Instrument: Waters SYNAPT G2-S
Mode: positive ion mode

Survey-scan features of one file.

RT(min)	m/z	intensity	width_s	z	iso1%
9.85	268.851	7.8e2	81	-	-
9.85	609.363	6.3e2	28	-	-
9.85	250.178	6.1e2	20	-	-
9.85	333.152	5.2e2	135	-	-
9.85	153.114	4.4e2	28	-	-
9.85	376.218	4.3e2	88	-	-
9.85	204.113	3.0e2	25	-	-
9.85	565.234	2.9e2	48	-	-
9.85	709.323	2.8e2	43	-	-
9.85	188.119	2.5e2	51	-	-
9.93	360.247	1.2e3	20	-	-
9.93	385.272	1.1e3	16	-	-
9.93	230.142	8.0e2	28	-	-
9.93	368.777	6.9e2	53	-	-
9.93	649.426	6.3e2	20	-	-
9.93	449.199	5.2e2	119	-	-
9.93	587.251	4.6e2	25	-	-
9.93	247.166	4.5e2	116	-	-
9.93	320.864	4.4e2	71	-	-
9.93	187.095	4.0e2	65	-	-
9.93	135.003	3.8e2	216	-	-
9.93	493.225	3.7e2	96	-	-
9.93	157.084	3.5e2	101	-	-
9.93	624.761	3.1e2	40	-	-
9.99	230.248	7.6e2	155	-	-
9.99	284.825	5.2e2	43	-	-
9.99	401.142	4.5e2	97	-	-
9.99	303.105	4.2e2	84	-	-
9.99	133.077	4.1e2	16	-	-
9.99	361.240	3.9e2	33	-	-
9.99	498.902	3.4e2	73	-	-
9.99	245.135	3.2e2	28	-	-
9.99	327.382	3.1e2	99	-	-
9.99	279.156	2.3e2	28	-	-
9.99	421.319	2.3e2	56	-	-
9.99	164.107	1.9e2	20	-	-
10.04	361.147	1.6e3	240	-	-
10.04	245.100	1.1e3	211	-	-
10.04	257.136	1.1e3	236	-	-
10.04	236.169	7.6e2	92	-	-
10.04	148.113	7.0e2	175	-	-
10.04	352.812	5.1e2	72	-	-
10.04	221.163	4.3e2	89	-	-
10.04	546.828	4.2e2	15	-	-
10.04	445.165	3.9e2	56	-	-
10.04	107.061	3.9e2	124	-	-
10.04	377.211	3.7e2	43	-	-
10.04	402.358	3.6e2	79	-	-
10.04	665.295	3.2e2	45	-	-
10.04	259.151	3.1e2	51	-	-
10.12	279.094	2.5e3	88	1	20
10.12	301.075	1.8e3	160	-	-
10.12	174.128	1.1e3	112	-	-
10.12	271.152	8.0e2	101	-	-
10.12	190.134	3.6e2	79	-	-
10.12	222.850	2.6e2	64	-	-
10.12	203.130	2.3e2	135	-	-
10.12	167.095	2.1e2	31	-	-
10.12	345.187	2.0e2	33	-	-
10.12	336.131	1.8e2	40	-	-
10.18	273.095	2.4e3	244	-	-
10.18	171.100	1.5e3	252	-	-
10.18	261.132	9.5e2	107	-	-
10.18	285.204	5.0e2	81	-	-
10.18	457.271	4.5e2	72	-	-
10.18	220.108	3.9e2	25	-	-
10.18	572.746	3.2e2	56	-	-
10.18	342.854	2.9e2	64	-	-
10.18	200.183	2.3e2	25	-	-
10.26	182.058	1.1e3	145	-	-
10.26	383.317	1.0e3	40	-	-
10.26	213.146	7.6e2	68	-	-
10.26	193.133	4.6e2	132	-	-
10.26	139.088	4.5e2	61	-	-
10.26	168.114	4.4e2	155	-	-
10.26	216.924	4.2e2	132	-	-
10.26	362.150	3.6e2	56	-	-
10.26	165.103	3.0e2	71	-	-
10.26	204.125	2.9e2	143	-	-
10.32	339.287	1.1e3	20	-	-
10.32	471.366	1.1e3	16	-	-
10.32	284.295	4.3e2	80	-	-
10.32	167.119	3.5e2	99	-	-
10.32	621.271	3.1e2	81	-	-
10.32	420.885	2.5e2	35	-	-
10.32	308.207	2.3e2	56	-	-
10.32	126.078	2.3e2	36	-	-
10.32	232.170	2.3e2	40	-	-
10.40	318.124	5.6e2	56	-	-
10.40	290.073	5.2e2	28	-	-
10.40	259.116	4.8e2	53	-	-
10.40	350.270	4.7e2	23	-	-
10.40	258.279	4.6e2	56	-	-
10.40	165.139	3.9e2	155	-	-
10.40	192.113	3.7e2	33	-	-
10.40	380.899	3.6e2	48	-	-
10.40	310.201	2.9e2	28	-	-
10.40	377.179	2.7e2	119	-	-
10.40	353.101	2.5e2	28	-	-
10.40	169.134	2.4e2	25	-	-
10.40	593.344	2.1e2	23	-	-
10.40	834.736	2.1e2	48	-	-
10.45	224.030	8.3e2	96	-	-
10.45	338.284	7.8e2	15	-	-
10.45	304.300	4.5e2	84	-	-
10.45	153.103	3.6e2	212	-	-
10.45	485.343	3.1e2	35	-	-
10.51	524.358	9.4e2	15	-	-
10.51	489.194	5.0e2	116	-	-
10.51	179.129	3.6e2	36	-	-
10.51	153.068	3.3e2	31	-	-
10.59	176.119	5.6e2	124	-	-
10.59	260.900	4.3e2	31	-	-
10.59	190.110	4.0e2	63	-	-
10.59	167.080	3.8e2	104	-	-
10.59	174.103	3.7e2	81	-	-
10.59	259.095	3.4e2	164	-	-
10.59	257.099	3.1e2	59	-	-
10.59	206.881	2.2e2	28	-	-
10.59	163.087	1.7e2	36	-	-
10.65	187.095	5.0e2	48	-	-
10.65	533.220	3.6e2	109	-	-
10.65	566.887	3.1e2	84	-	-
10.65	206.130	3.0e2	40	-	-
10.65	113.071	2.7e2	56	-	-
10.65	766.760	2.5e2	43	-	-
10.73	178.123	4.8e2	216	-	-
10.73	366.138	4.6e2	40	-	-
10.73	368.425	3.1e2	120	-	-
10.73	229.103	3.0e2	20	-	-
10.73	435.168	2.9e2	28	-	-
10.73	168.138	2.9e2	31	-	-
10.73	231.135	2.8e2	48	-	-
10.73	377.208	2.8e2	31	-	-
10.73	291.156	2.7e2	36	-	-
10.78	213.147	7.3e2	89	-	-
10.78	139.124	6.5e2	164	-	-
10.78	181.110	3.2e2	61	-	-
10.78	165.049	2.3e2	159	-	-
10.78	558.093	2.2e2	40	-	-
10.78	207.124	2.0e2	68	-	-
10.86	638.214	2.4e3	12	-	-
10.86	639.215	1.9e3	16	-	-
10.86	207.110	5.4e2	28	-	-
10.86	174.083	4.6e2	108	-	-
10.86	350.262	4.6e2	28	-	-
10.86	167.081	3.4e2	120	-	-
10.86	184.113	3.0e2	23	-	-
10.86	681.276	2.1e2	33	-	-
10.86	164.128	2.1e2	40	-	-
10.86	182.130	1.8e2	28	-	-
10.92	185.115	9.0e2	43	-	-
10.92	347.132	4.1e2	168	-	-
10.92	786.821	3.4e2	95	-	-
10.92	181.095	3.1e2	43	-	-
10.92	164.082	2.7e2	56	-	-
10.98	180.114	4.5e2	152	-	-
10.98	277.105	4.0e2	140	-	-
10.98	199.094	3.9e2	51	-	-
10.98	362.149	3.8e2	43	-	-
10.98	650.843	3.4e2	31	-	-
11.06	382.317	8.7e2	112	-	-
11.06	373.221	3.6e2	84	-	-
11.06	367.149	3.1e2	28	-	-
11.06	206.876	2.3e2	33	-	-
11.06	251.047	2.1e2	28	-	-
11.06	536.167	1.9e2	31	-	-
11.11	158.097	9.2e2	211	-	-
11.11	243.121	7.9e2	160	-	-
11.11	383.126	5.6e2	21	-	-
11.11	367.154	4.8e2	25	-	-
11.11	718.834	4.0e2	56	-	-
11.11	637.245	3.6e2	108	-	-
11.11	565.233	2.5e2	103	-	-
11.11	171.063	2.5e2	88	-	-
11.11	166.951	2.3e2	20	-	-
11.11	164.144	2.3e2	51	-	-
11.11	360.363	1.9e2	31	-	-
11.19	166.109	5.1e2	184	-	-
11.19	509.199	4.8e2	43	-	-
11.19	163.124	3.9e2	135	-	-
11.19	141.103	3.7e2	76	-	-
11.19	548.826	3.3e2	31	-	-
11.19	533.217	2.7e2	100	-	-
11.19	356.192	2.7e2	56	-	-
11.25	611.424	8.3e2	15	-	-
11.25	273.131	2.0e2	48	-	-
11.33	289.126	6.0e2	232	-	-
11.33	818.768	5.7e2	23	-	-
11.33	289.071	5.4e2	20	-	-
11.33	766.751	4.6e2	103	-	-
11.33	445.169	3.0e2	128	-	-
11.33	435.165	2.8e2	31	-	-
11.33	604.778	2.8e2	64	-	-
11.33	756.728	2.4e2	39	-	-
11.33	126.111	2.4e2	76	-	-
11.33	259.155	2.1e2	20	-	-
11.38	663.453	1.9e3	12	-	-
11.38	259.117	3.3e2	20	-	-
11.38	134.097	3.1e2	80	-	-
11.38	719.522	2.6e2	43	-	-
11.38	239.087	2.5e2	39	-	-
11.44	245.115	3.3e2	59	-	-
11.44	656.792	2.6e2	120	-	-
11.44	733.542	2.5e2	35	-	-
11.44	308.207	2.4e2	43	-	-
11.52	705.130	3.3e2	56	-	-
11.52	609.259	3.1e2	51	-	-
11.52	179.155	2.2e2	60	-	-
11.52	205.146	2.1e2	36	-	-
11.52	108.949	1.8e2	39	-	-
11.58	289.068	9.1e2	151	-	-
11.58	485.303	7.8e2	24	-	-
11.58	640.441	5.8e2	16	-	-
11.58	118.087	3.9e2	120	-	-
11.58	612.190	3.6e2	44	-	-
11.58	383.319	3.5e2	56	-	-
11.58	294.938	3.1e2	44	-	-
11.58	257.099	2.8e2	39	-	-
11.58	343.172	2.7e2	39	-	-
11.58	164.107	2.6e2	108	-	-
11.58	817.669	2.4e2	33	-	-
11.58	182.130	2.3e2	20	-	-
11.58	160.088	2.2e2	28	-	-
11.58	132.081	2.1e2	51	-	-
11.58	577.245	2.1e2	23	-	-
11.58	130.160	2.0e2	24	-	-
11.66	357.148	8.3e2	44	-	-
11.66	274.171	4.2e2	123	-	-
11.66	100.077	3.5e2	49	-	-
11.66	631.275	2.7e2	67	-	-
11.66	454.829	2.2e2	41	-	-
11.66	181.072	2.2e2	36	-	-
11.66	291.155	2.0e2	44	-	-
11.66	371.255	1.8e2	39	-	-
11.71	373.121	7.3e2	41	-	-
11.71	389.098	3.8e2	36	-	-
11.71	646.758	3.1e2	67	-	-
11.71	536.794	3.1e2	49	-	-
11.71	122.072	3.0e2	87	-	-
11.71	378.125	2.5e2	51	-	-
11.71	441.110	2.4e2	39	-	-
11.79	465.170	4.1e2	95	-	-
11.79	179.118	3.4e2	119	-	-
11.79	371.128	3.3e2	23	-	-
11.79	546.828	3.0e2	56	-	-
11.79	329.210	2.4e2	48	-	-
11.79	231.100	2.3e2	51	-	-
11.85	149.109	4.9e2	51	-	-
11.85	285.131	3.8e2	51	-	-
11.85	241.177	3.4e2	31	-	-
11.85	361.245	2.3e2	36	-	-
11.85	207.149	1.7e2	31	-	-
11.91	779.152	1.3e3	23	1	68
11.91	758.219	5.3e2	20	1	63
11.91	373.220	4.1e2	107	-	-
11.91	389.093	3.5e2	79	-	-
11.91	231.124	3.2e2	28	-	-
11.91	207.127	3.1e2	28	-	-
11.91	192.138	2.8e2	48	-	-
11.91	665.299	2.7e2	31	-	-
11.91	172.153	2.3e2	36	-	-
11.91	172.113	2.3e2	20	-	-
11.91	681.281	2.3e2	33	-	-
11.91	653.286	2.0e2	36	-	-
11.91	172.097	1.9e2	28	-	-
11.98	734.810	6.9e2	116	-	-
11.98	184.113	3.2e2	28	-	-
11.98	402.355	3.0e2	60	-	-
11.98	714.746	2.6e2	59	-	-
11.98	173.108	2.2e2	52	-	-
11.98	803.656	1.9e2	39	-	-
12.04	139.125	6.3e2	24	-	-
12.04	606.782	2.9e2	92	-	-
12.04	126.111	2.8e2	76	-	-
12.04	181.094	2.2e2	31	-	-
12.04	621.274	2.1e2	28	-	-
12.04	256.265	2.0e2	39	-	-
12.04	192.150	1.9e2	33	-	-
12.12	376.218	6.0e2	100	-	-
12.12	426.825	4.5e2	39	-	-
12.12	236.170	4.5e2	16	-	-
12.12	189.116	3.9e2	72	-	-
12.12	104.071	2.9e2	59	-	-
12.18	182.058	1.0e3	164	-	-
12.18	147.092	4.4e2	227	-	-
12.18	156.081	3.5e2	36	-	-
12.18	177.103	2.9e2	24	-	-
12.18	470.806	2.5e2	48	-	-
12.18	350.269	2.4e2	52	-	-
12.18	435.163	2.2e2	51	-	-
12.18	808.749	2.2e2	56	-	-
12.18	145.106	2.0e2	52	-	-
12.18	305.102	1.7e2	43	-	-
12.26	377.213	5.1e2	119	-	-
12.26	593.220	4.8e2	84	-	-
12.26	666.815	4.5e2	28	-	-
12.26	174.103	3.7e2	108	-	-
12.26	126.087	3.3e2	41	-	-
12.26	430.238	3.2e2	59	-	-
12.26	255.122	3.1e2	36	-	-
12.26	463.877	3.0e2	36	-	-
12.26	724.780	2.9e2	79	-	-
12.26	769.323	2.7e2	39	-	-
12.26	633.110	2.2e2	72	-	-
12.26	111.069	2.1e2	24	-	-
12.26	640.819	1.9e2	23	-	-
12.31	190.135	4.2e2	64	-	-
12.31	124.076	3.5e2	140	-	-
12.31	292.072	3.5e2	159	-	-
12.31	562.790	3.0e2	28	-	-
12.31	187.097	2.7e2	31	-	-
12.31	141.102	2.5e2	44	-	-
12.31	267.100	2.4e2	31	-	-
12.31	631.778	2.3e2	44	-	-
12.37	834.751	5.1e2	67	-	-
12.37	787.584	4.9e2	16	-	-
12.37	182.191	3.1e2	108	-	-
12.37	251.045	2.6e2	28	-	-
12.37	401.142	2.5e2	20	-	-
12.37	181.109	2.4e2	64	-	-
12.37	251.127	2.3e2	33	-	-
12.37	725.297	2.3e2	51	-	-
12.37	168.112	2.3e2	23	-	-
12.37	259.904	2.3e2	28	-	-
12.45	233.079	9.7e2	146	-	-
12.45	111.092	9.5e2	196	-	-
12.45	152.119	7.2e2	220	-	-
12.45	382.315	6.8e2	59	-	-
12.45	260.903	3.1e2	40	-	-
12.45	498.899	2.8e2	36	-	-
12.45	824.711	2.3e2	20	-	-
12.45	684.794	2.2e2	60	-	-
12.45	578.770	1.9e2	33	-	-
12.45	733.541	1.7e2	20	-	-
12.51	139.099	5.9e2	61	-	-
12.51	229.106	4.2e2	16	-	-
12.51	153.114	4.2e2	128	-	-
12.51	161.108	3.9e2	64	-	-
12.51	639.264	3.8e2	64	-	-
12.51	761.568	3.5e2	39	-	-
12.51	152.022	2.9e2	51	-	-
12.51	792.770	2.7e2	56	-	-
12.51	232.157	2.4e2	36	-	-
12.51	143.960	2.3e2	36	-	-
12.58	138.103	1.3e3	207	-	-
12.58	130.066	4.9e2	132	-	-
12.58	329.230	3.6e2	56	-	-
12.58	595.240	2.9e2	25	-	-
12.58	786.387	2.5e2	20	-	-
12.64	377.121	1.2e3	128	-	-
12.64	614.809	8.4e2	36	-	-
12.64	151.087	4.9e2	61	-	-
12.64	133.077	4.6e2	51	-	-
12.64	255.119	4.0e2	44	-	-
12.64	277.106	3.9e2	28	-	-
12.64	258.280	3.8e2	48	-	-
12.64	245.134	3.0e2	28	-	-
12.64	166.952	2.6e2	92	-	-
12.64	604.783	2.4e2	44	-	-
12.64	705.132	2.3e2	39	-	-
12.64	768.755	2.0e2	28	-	-
12.72	125.108	2.1e3	224	-	-
12.72	273.168	1.9e3	252	-	-
12.72	333.095	1.3e3	199	-	-
12.72	421.147	9.1e2	227	-	-
12.72	164.119	6.6e2	151	-	-
12.72	191.130	5.7e2	31	-	-
12.72	274.099	4.2e2	41	-	-
12.72	333.153	3.6e2	72	-	-
12.72	304.300	3.2e2	100	-	-
12.72	167.091	2.9e2	48	-	-
12.72	357.240	2.8e2	72	-	-
12.72	368.424	2.7e2	48	-	-
12.72	376.259	2.5e2	24	-	-
12.78	375.214	2.2e3	236	-	-
12.78	179.064	1.3e3	236	-	-
12.78	111.093	8.4e2	40	-	-
12.78	354.285	8.0e2	72	-	-
12.78	381.110	7.0e2	120	-	-
12.78	215.089	6.0e2	28	-	-
12.78	384.845	5.4e2	67	-	-
12.78	175.133	5.4e2	159	-	-
12.78	698.779	5.1e2	33	-	-
12.78	297.240	4.8e2	84	-	-
12.78	135.092	4.1e2	224	-	-
12.78	400.218	3.4e2	76	-	-
12.78	189.052	3.4e2	159	-	-
12.78	221.163	3.4e2	69	-	-
12.78	461.142	3.2e2	192	-	-
12.78	782.734	3.0e2	15	-	-
12.78	393.297	2.9e2	40	-	-
12.78	245.116	2.7e2	28	-	-
12.78	415.154	2.7e2	33	-	-
12.78	333.334	2.4e2	43	-	-
12.78	325.272	2.3e2	51	-	-
12.78	192.150	2.1e2	28	-	-
12.78	353.080	2.0e2	15	-	-
12.84	236.169	6.3e2	28	-	-
12.84	317.048	3.3e2	84	-	-
